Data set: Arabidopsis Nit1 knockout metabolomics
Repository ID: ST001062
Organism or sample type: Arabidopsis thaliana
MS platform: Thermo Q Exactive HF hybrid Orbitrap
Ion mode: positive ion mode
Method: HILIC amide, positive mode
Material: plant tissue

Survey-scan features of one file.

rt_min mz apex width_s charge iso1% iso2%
5.85 500.177 5.7e6 2 - - -
5.85 384.166 5.7e6 5 1 19 -
5.85 381.202 5.4e6 2 1 21 -
5.85 265.119 5.2e6 3 1 13 -
5.85 220.137 3.7e6 4 1 10 -
5.85 144.066 3.4e6 3 1 8 -
5.85 339.071 3.2e6 4 - - -
5.85 422.203 3.0e6 3 1 19 -
5.85 143.034 2.3e6 5 - - -
5.85 468.151 2.2e6 2 - - -
5.85 130.065 2.2e6 2 - - -
5.85 228.098 2.0e6 4 - - -
5.85 144.982 1.8e6 12 - - -
5.85 499.169 1.7e6 2 - - -
5.85 298.150 1.5e6 11 - - -
5.85 341.123 1.4e6 5 1 14 -
5.85 368.155 1.3e6 3 - - -
5.85 284.113 1.2e6 8 1 15 -
5.85 469.157 1.2e6 2 - - -
5.85 84.045 1.1e6 20 - - -
5.85 100.076 7.6e6 8 - - -
5.85 112.076 1.2e6 22 - - -
5.86 104.107 4.8e6 7 - - -
5.86 446.166 2.1e6 3 1 22 -
5.86 366.176 1.4e6 4 - - -
5.87 146.064 2.6e6 26 - - -
5.87 191.143 1.4e6 4 - - -
5.87 202.126 1.4e6 4 - - -
5.87 363.069 7.5e6 6 1 19 2
5.87 175.148 7.3e6 3 1 13 -
5.87 633.293 7.1e6 3 1 39 7
5.87 379.043 6.5e6 7 1 15 9
5.87 134.063 6.0e6 2 - - -
5.87 471.198 3.6e6 6 1 21 -
5.87 501.187 3.4e6 2 1 26 -
5.87 277.128 3.1e6 5 1 13 -
5.87 340.079 3.1e6 6 - - -
5.87 703.149 2.7e6 7 1 32 10
5.87 382.190 2.5e6 4 1 23 -
5.87 193.159 2.1e6 4 1 15 -
5.87 476.250 1.9e6 3 1 29 -
5.87 471.177 1.8e6 2 1 29 -
5.87 394.223 1.3e6 2 - - -
5.87 412.233 1.3e6 3 1 27 -
5.87 296.117 1.3e6 4 - - -
5.87 115.075 1.2e6 5 - - -
5.87 207.080 1.1e6 8 - - -
5.87 386.145 1.1e6 9 - - -
5.88 207.054 2.8e6 8 - - -
5.88 254.125 1.7e6 3 - - -
5.88 314.092 1.6e6 3 - - -
5.89 210.135 1.1e6 3 - - -
5.90 126.066 9.5e6 4 1 6 -
5.90 327.148 5.1e6 4 1 13 -
5.90 172.097 3.3e6 5 1 10 -
5.90 374.145 2.1e6 3 1 23 -
5.90 102.091 1.8e6 4 - - -
5.90 310.078 1.4e6 3 - - -
5.91 433.113 7.6e6 3 1 23 3
5.91 175.039 7.6e6 7 1 11 -
5.91 552.208 4.6e6 2 1 26 3
5.91 156.113 4.3e6 14 - - -
5.91 147.044 4.2e6 7 1 11 -
5.91 91.054 3.0e6 6 - - -
5.91 287.055 2.8e6 3 1 17 -
5.91 119.049 2.5e6 7 - - -
5.91 339.108 1.9e6 5 1 23 -
5.91 66.128 1.5e6 3 - - -
5.91 367.169 1.4e6 4 - - -
5.91 449.108 1.4e6 3 1 26 -
5.91 254.088 1.2e6 2 - - -
5.91 385.125 1.2e6 7 - - -
5.92 205.137 1.1e6 3 - - -
5.93 699.197 3.4e6 7 - - -
5.93 305.150 1.9e6 3 1 23 -
5.93 235.144 1.4e6 4 - - -
5.93 541.359 1.2e6 5 1 36 -
5.94 219.116 3.9e6 3 1 9 -
5.94 254.106 1.2e6 2 - - -
5.95 236.132 2.5e6 4 - - -
5.95 96.575 1.4e6 3 - - -
5.95 177.118 1.2e6 3 - - -
5.96 476.249 1.9e6 3 1 26 -
5.96 128.143 1.9e6 3 - - -
5.96 175.115 1.7e6 3 - - -
5.96 318.185 1.3e6 3 - - -
5.96 130.065 4.8e6 2 - - -
5.96 381.202 3.7e6 3 1 27 -
5.96 118.065 2.2e6 7 - - -
5.96 383.127 2.1e6 2 1 17 -
5.97 500.155 2.4e6 2 1 26 -
5.97 344.103 1.7e6 3 - - -
5.97 245.186 1.3e6 3 - - -
5.97 396.138 1.1e6 2 - - -
5.98 165.058 9.6e6 4 1 7 4
5.98 147.047 9.0e6 4 1 7 5
5.98 496.106 6.5e6 2 1 19 10
5.98 479.079 5.5e6 3 1 20 -
5.98 221.084 4.2e6 3 - - -
5.98 478.213 3.0e6 2 1 38 -
5.98 381.112 2.7e6 3 1 23 -
5.98 558.191 2.4e6 2 1 30 27
5.98 366.101 1.9e6 2 - - -
5.98 99.778 1.8e6 3 - - -
5.98 119.053 1.3e6 5 - - -
5.98 99.781 1.2e6 3 - - -
5.98 219.059 1.2e6 3 - - -
5.98 150.078 7.4e6 1 - - -
5.99 88.076 5.8e6 2 - - -
5.99 216.086 5.1e6 13 1 12 -
5.99 158.027 4.8e6 3 - - -
5.99 187.087 1.1e6 2 - - -
6.00 131.069 6.8e6 1 1 5 -
6.00 448.203 1.4e6 2 1 28 -
6.00 117.057 1.2e6 4 - - -
6.01 485.166 9.1e6 3 1 26 5
6.01 355.187 8.3e6 3 1 19 3
6.01 238.116 3.8e6 5 - - -
6.01 449.069 3.8e6 3 1 19 -
6.01 483.122 3.3e6 3 1 23 -
6.01 189.048 2.3e6 2 - - -
6.01 418.192 2.2e6 2 1 31 -
6.01 351.101 1.9e6 2 1 18 -
6.01 174.037 1.7e6 3 - - -
6.01 470.145 1.4e6 3 1 24 -
6.01 461.239 1.1e6 3 - - -
6.01 92.276 1.1e6 3 - - -
6.01 208.057 1.1e6 3 - - -
6.02 100.076 7.5e6 6 - - -
6.02 377.146 3.1e6 3 1 18 -
6.02 118.065 2.1e6 8 - - -
6.02 498.170 1.8e6 2 1 27 -
6.02 350.093 1.1e6 3 - - -
6.02 498.093 3.5e6 2 1 19 -
6.02 418.136 1.3e6 3 - - -
6.03 328.089 3.8e6 2 1 14 -
6.03 635.272 3.6e6 4 1 40 9
6.03 90.091 2.2e6 4 - - -
6.03 352.161 1.9e6 4 1 12 -
6.03 388.124 1.6e6 3 1 17 -
6.03 166.036 1.1e6 2 - - -
6.03 118.032 1.1e6 3 - - -
6.04 104.107 3.0e6 13 - - -
6.05 387.140 1.5e6 2 - - -
6.05 234.099 1.4e6 3 - - -
6.05 222.080 1.1e6 10 - - -
6.06 502.192 9.3e6 2 1 26 5
6.06 279.134 8.1e6 5 1 14 -
6.06 507.148 4.1e6 2 1 23 -
6.06 367.169 3.6e6 3 1 23 -
6.06 523.122 2.9e6 2 1 24 -
6.06 141.087 2.0e6 4 - - -
6.06 529.203 1.8e6 2 - - -
6.06 684.251 1.7e6 2 1 38 -
6.06 243.146 1.6e6 3 1 6 -
6.06 118.086 1.4e6 5 - - -
6.06 530.225 1.4e6 3 1 29 80
6.07 190.050 9.7e6 2 1 11 -
6.07 219.116 1.4e6 3 - - -
6.08 325.103 5.2e6 2 1 17 -
6.08 132.102 1.9e6 3 - - -
6.08 160.133 3.4e6 3 1 9 -
6.08 102.128 1.7e6 5 - - -
6.08 379.043 1.5e6 4 1 16 -
6.08 595.166 1.5e6 3 1 31 -
6.08 294.155 1.2e6 4 1 15 -
6.09 355.187 8.1e6 3 1 17 -
6.09 516.180 5.3e6 3 1 33 -
6.09 360.166 4.2e6 4 1 17 4
6.09 465.187 2.2e6 2 1 29 -
6.09 335.124 1.5e6 4 1 18 -
6.09 400.147 1.1e6 3 - - -
6.09 522.291 1.1e6 3 1 30 -
6.09 377.169 1.1e6 2 1 24 -
6.09 148.061 1.1e6 9 - - -
6.10 418.136 2.5e6 2 1 19 -
6.10 568.260 1.4e6 2 1 26 -
6.11 207.138 1.1e6 3 1 16 -
6.11 360.108 1.1e6 3 1 21 -
6.11 472.161 6.6e6 5 1 28 5
6.11 502.171 6.0e6 5 1 27 6
6.11 262.119 4.4e6 3 1 14 -
6.11 340.143 2.1e6 2 1 11 -
6.11 563.170 1.5e6 3 1 31 -
6.11 356.134 1.4e6 3 1 18 -
6.11 581.181 1.4e6 3 1 29 -
6.11 334.150 1.3e6 2 - - -
6.11 385.107 1.2e6 2 - - -
6.11 324.148 1.1e6 2 - - -
6.11 178.090 1.1e6 2 - - -
6.12 333.156 3.6e6 2 1 15 -
6.12 490.229 2.5e6 3 1 21 -
6.12 114.092 2.0e6 4 - - -
6.12 170.093 1.8e6 3 1 9 -
6.12 501.187 1.8e6 2 - - -
6.12 481.205 1.3e6 2 - - -
6.13 100.076 7.6e6 10 - - -
6.13 174.137 3.6e6 3 1 6 -
6.13 487.193 1.5e6 2 1 21 -
6.13 323.118 1.2e6 4 - - -
6.14 118.098 1.9e6 3 - - -
6.14 153.041 1.6e6 2 - - -
6.15 328.137 1.5e6 2 - - -
6.15 445.179 1.1e6 2 1 22 -
6.15 561.220 4.3e6 2 1 30 6
6.15 566.245 1.4e6 2 1 27 -
6.15 462.140 1.3e6 2 1 21 -
6.15 471.144 1.1e6 2 - - -
6.15 61.053 1.1e6 3 - - -
6.16 417.133 1.2e6 3 - - -
6.18 120.102 3.5e6 2 1 5 -
6.18 102.128 1.6e6 3 - - -
6.18 118.086 1.5e6 7 - - -
6.18 200.092 1.3e6 4 - - -
6.18 234.020 4.0e6 2 - - -
6.18 413.103 1.9e6 2 - - -
6.18 256.139 1.5e6 7 - - -
6.18 218.046 1.5e6 2 - - -
6.18 315.159 1.1e6 2 - - -
6.19 374.145 8.1e6 2 1 15 -
6.19 241.122 6.3e6 2 - - -
6.19 429.076 1.8e6 2 - - -
6.20 422.162 2.3e6 2 - - -
6.21 196.011 4.3e6 2 - - -
6.22 192.751 4.6e6 3 - - -
6.22 159.124 2.4e6 4 - - -
6.22 781.233 2.6e6 3 - - -
6.23 199.463 5.1e6 4 - - -
6.23 98.029 3.3e6 6 - - -
6.23 381.837 2.9e6 4 - - -
6.23 67.205 2.9e6 5 - - -
6.23 199.071 2.3e6 7 - - -
6.23 98.277 2.3e6 5 - - -
6.23 65.130 1.6e6 6 - - -
6.23 67.206 1.4e6 6 - - -
6.23 146.542 1.2e6 5 - - -
6.24 114.091 6.4e6 5 - - -
6.24 395.112 4.9e6 4 - - -
6.24 373.182 4.8e6 3 - - -
6.24 196.819 4.2e6 5 - - -
6.24 195.313 3.7e6 6 - - -
6.24 393.250 3.4e6 2 - - -
6.24 65.129 3.3e6 4 - - -
6.24 98.031 2.8e6 4 - - -
6.24 381.845 2.8e6 7 - - -
6.24 389.009 2.8e6 2 - - -
6.24 400.737 2.3e6 3 - - -
6.24 98.279 2.0e6 5 - - -
6.24 196.823 5.8e6 3 - - -
6.24 192.754 5.0e6 7 - - -
6.24 388.997 3.6e6 4 - - -
6.24 215.087 3.3e6 7 - - -
6.25 195.310 5.6e6 3 - - -
6.25 87.068 5.0e6 4 - - -
6.26 152.038 5.6e6 6 - - -
6.27 87.068 4.4e6 3 - - -
6.28 196.116 4.8e6 6 - - -
6.29 283.132 3.1e6 3 - - -
6.29 310.165 2.3e6 2 - - -
6.30 196.012 4.8e6 3 - - -
6.30 309.157 3.3e6 3 - - -
6.30 118.065 1.9e6 11 - - -
6.30 390.973 1.5e6 3 - - -
6.30 196.019 1.4e6 4 - - -
6.31 199.459 3.8e6 9 - - -
6.32 196.087 1.6e6 3 - - -
6.32 195.310 1.9e6 2 - - -
6.32 617.261 1.1e6 3 - - -
6.34 239.113 3.9e6 4 - - -
6.34 517.204 2.0e6 2 - - -
6.34 507.164 1.7e6 3 - - -
6.34 145.050 1.1e6 3 - - -
6.34 487.193 6.8e6 2 1 27 -
6.34 256.139 6.6e6 4 - - -
6.34 151.079 6.1e6 4 - - -
6.34 150.055 5.5e6 3 - - -
6.34 313.132 4.0e6 4 1 20 -
6.34 168.066 3.5e6 2 - - -
6.34 215.150 2.1e6 2 - - -
6.34 508.188 2.1e6 3 - - -
6.34 326.127 1.5e6 3 - - -
6.35 205.101 6.4e6 3 - - -
6.35 400.157 2.1e6 3 - - -
6.35 207.065 1.2e6 3 - - -
6.36 207.138 3.8e6 2 1 16 -
6.36 473.202 3.3e6 2 1 23 -
6.36 490.229 1.2e6 3 - - -
6.37 216.086 4.7e6 26 - - -
6.37 141.000 1.9e6 26 - - -
6.37 308.149 7.0e6 2 2 31 -
6.37 506.223 2.2e6 3 1 32 -
6.38 100.076 8.3e6 4 1 6 -
6.38 288.108 5.7e6 3 1 15 -
6.38 492.244 3.6e6 5 1 24 -
6.38 483.164 2.5e6 3 1 23 -
6.39 210.088 1.9e6 4 - - -
6.40 374.203 2.9e6 3 1 16 -
6.42 234.020 8.4e6 13 1 6 -
6.42 429.076 3.7e6 13 1 15 13
6.42 502.171 3.5e6 2 1 23 -
6.42 150.113 2.8e6 4 - - -
6.42 385.107 2.5e6 2 1 13 -
6.42 100.076 7.8e6 4 - - -
6.42 76.076 4.2e6 2 - - -
6.42 492.208 3.4e6 2 1 21 -
6.42 207.069 3.1e6 4 - - -
6.42 290.154 1.6e6 3 - - -
6.42 102.128 1.3e6 15 - - -
6.43 340.161 3.2e6 2 1 14 -
6.43 255.112 2.3e6 9 1 15 -
6.43 611.161 2.0e6 5 1 33 -
6.43 326.145 1.4e6 2 - - -
6.44 163.133 2.1e6 34 1 7 -
6.45 231.171 1.3e6 5 - - -
6.46 116.071 1.5e6 3 - - -
6.47 333.156 4.9e6 3 1 17 -
6.47 443.160 3.8e6 3 1 17 -
6.47 232.120 1.3e6 5 - - -
6.47 194.154 1.2e6 29 - - -
6.48 660.153 6.4e6 2 1 31 12
6.48 413.103 6.0e6 9 1 16 8
6.48 608.159 4.4e6 10 1 22 16
6.48 218.046 3.2e6 12 - - -
6.48 266.103 1.5e6 4 - - -
6.48 230.186 1.3e6 3 1 7 -
6.48 199.189 1.2e6 28 - - -
6.49 100.076 7.5e6 14 - - -
6.49 177.106 4.8e6 4 1 8 5
6.49 341.174 1.7e6 4 1 15 -
6.49 104.107 1.6e6 14 - - -
6.49 359.218 1.2e6 3 1 24 -
6.49 146.118 1.2e6 4 - - -
6.50 160.133 2.7e6 6 1 10 -
6.50 255.158 1.7e6 2 - - -
6.50 63.539 1.2e6 2 - - -
6.50 195.113 1.1e6 2 - - -
6.51 490.229 5.7e6 3 1 25 -
6.51 483.165 2.9e6 3 1 24 -
6.51 518.260 1.6e6 2 1 19 -
6.51 74.097 1.5e6 10 - - -
6.51 146.165 1.1e6 7 - - -
6.52 197.173 1.9e6 31 - - -
6.52 174.113 1.8e6 3 1 11 -
6.52 158.081 1.6e6 14 - - -
6.52 212.103 1.1e6 5 - - -
6.52 160.097 1.2e6 3 - - -
6.53 288.108 4.6e6 3 1 15 -
6.53 190.108 1.8e6 6 1 11 -
6.53 358.207 1.2e6 2 - - -
6.54 330.176 6.5e6 2 1 10 -
6.54 285.148 5.9e6 3 1 10 -
6.54 438.197 5.1e6 2 1 20 5
6.54 181.053 4.9e6 3 1 8 5
6.54 355.118 3.4e6 2 1 13 15
6.54 548.192 2.6e6 2 - - -
6.54 285.123 2.5e6 2 - - -
6.54 249.087 2.3e6 3 1 15 -
6.54 151.097 2.1e6 2 - - -
6.54 411.188 1.7e6 2 - - -
6.54 397.173 1.7e6 2 - - -
6.54 391.091 1.5e6 2 - - -
6.54 129.066 1.5e6 3 - - -
6.54 313.150 1.5e6 2 - - -
6.54 88.282 1.2e6 3 - - -
6.54 442.219 2.2e6 2 1 18 -
6.54 356.171 1.3e6 3 - - -
6.55 441.179 2.6e6 2 1 20 -
6.55 193.126 1.2e6 3 - - -
6.56 136.112 4.8e6 1 1 12 -
6.56 118.065 2.2e6 8 - - -
6.56 700.282 1.6e6 2 1 41 -
6.56 73.065 1.5e6 2 - - -
6.56 352.103 1.3e6 2 - - -
6.56 91.054 1.2e6 2 - - -
6.57 185.123 7.0e6 3 1 10 2
6.57 138.128 6.5e6 3 1 13 -
6.57 234.098 6.0e6 3 1 9 -
6.57 103.538 4.8e6 2 - - -
6.57 103.540 3.0e6 3 - - -
6.57 63.026 2.6e6 3 - - -
6.57 110.097 2.5e6 2 - - -
6.57 170.100 2.4e6 3 - - -
6.57 134.097 2.4e6 2 - - -
6.57 539.177 1.9e6 3 - - -
6.57 63.027 1.7e6 3 - - -
6.59 358.150 9.2e6 3 1 20 -
6.59 105.070 1.4e6 3 - - -
6.60 179.107 5.3e6 3 1 11 -
6.60 163.112 2.1e6 3 - - -
6.60 341.124 1.7e6 3 1 21 -
6.60 207.102 1.2e6 3 - - -
6.60 160.097 1.2e6 2 - - -
6.60 464.168 1.2e6 2 - - -
6.60 443.298 4.4e6 3 1 23 -
6.62 524.177 3.7e6 4 1 27 6
6.62 203.130 3.3e6 11 - - -
6.62 441.103 2.6e6 2 1 20 -
6.62 355.118 2.3e6 4 1 17 -
6.62 490.193 1.8e6 4 1 21 -
6.62 319.140 1.6e6 2 - - -
